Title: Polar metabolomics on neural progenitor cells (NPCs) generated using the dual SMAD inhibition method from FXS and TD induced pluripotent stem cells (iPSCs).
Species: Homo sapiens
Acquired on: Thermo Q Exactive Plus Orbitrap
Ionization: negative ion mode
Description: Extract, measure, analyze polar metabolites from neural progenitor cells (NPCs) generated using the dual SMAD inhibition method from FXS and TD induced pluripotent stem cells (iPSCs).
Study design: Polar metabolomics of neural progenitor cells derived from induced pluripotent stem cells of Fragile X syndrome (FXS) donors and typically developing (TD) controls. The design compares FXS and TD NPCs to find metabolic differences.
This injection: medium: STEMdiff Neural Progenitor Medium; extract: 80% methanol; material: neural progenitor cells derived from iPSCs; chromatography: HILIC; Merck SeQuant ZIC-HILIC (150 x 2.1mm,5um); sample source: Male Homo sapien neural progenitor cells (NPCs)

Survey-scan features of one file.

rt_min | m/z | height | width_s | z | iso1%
15.41 | 228.089 | 8.4e5 | 6 | - | -
15.41 | 232.084 | 5.8e5 | 6 | - | -
15.41 | 142.040 | 5.8e5 | 12 | - | -
15.41 | 172.051 | 5.7e5 | 14 | - | -
15.41 | 220.084 | 5.5e5 | 3 | - | -
15.41 | 229.084 | 5.2e5 | 6 | 1 | 4
15.41 | 243.100 | 5.0e5 | 9 | - | -
15.41 | 255.100 | 4.7e5 | 11 | - | -
15.41 | 244.084 | 4.6e5 | 4 | 1 | 3
15.41 | 230.068 | 4.4e5 | 6 | - | -
15.41 | 146.046 | 4.3e5 | 7 | - | -
15.41 | 115.029 | 3.8e5 | 14 | - | -
15.41 | 215.093 | 3.8e5 | 16 | - | -
15.41 | 240.089 | 3.7e5 | 6 | - | -
15.41 | 253.085 | 3.7e5 | 4 | - | -
15.41 | 242.105 | 3.6e5 | 6 | - | -
15.41 | 237.089 | 3.5e5 | 9 | - | -
15.41 | 164.065 | 3.5e5 | 17 | - | -
15.41 | 239.105 | 3.4e5 | 6 | 1 | 5
15.41 | 163.050 | 3.3e5 | 23 | - | -
15.41 | 246.100 | 3.3e5 | 8 | - | -
15.41 | 231.089 | 3.2e5 | 3 | - | -
15.41 | 186.067 | 3.1e5 | 10 | - | -
15.41 | 267.100 | 3.1e5 | 6 | 1 | 7
15.41 | 227.068 | 3.0e5 | 6 | - | -
15.41 | 227.105 | 3.0e5 | 4 | - | -
15.41 | 223.074 | 3.0e5 | 4 | - | -
15.41 | 229.073 | 3.0e5 | 3 | - | -
15.41 | 195.052 | 2.9e5 | 14 | - | -
15.41 | 186.041 | 2.9e5 | 12 | - | -
15.41 | 256.084 | 2.9e5 | 4 | - | -
15.41 | 271.095 | 2.8e5 | 4 | 1 | 5
15.41 | 221.068 | 2.8e5 | 10 | - | -
15.41 | 174.030 | 2.7e5 | 14 | - | -
15.41 | 223.083 | 2.5e5 | 3 | - | -
15.41 | 106.036 | 2.5e5 | 14 | - | -
15.41 | 204.052 | 2.5e5 | 23 | - | -
15.41 | 192.041 | 2.5e5 | 14 | - | -
15.41 | 108.032 | 2.4e5 | 14 | - | -
15.41 | 134.046 | 2.4e5 | 45 | - | -
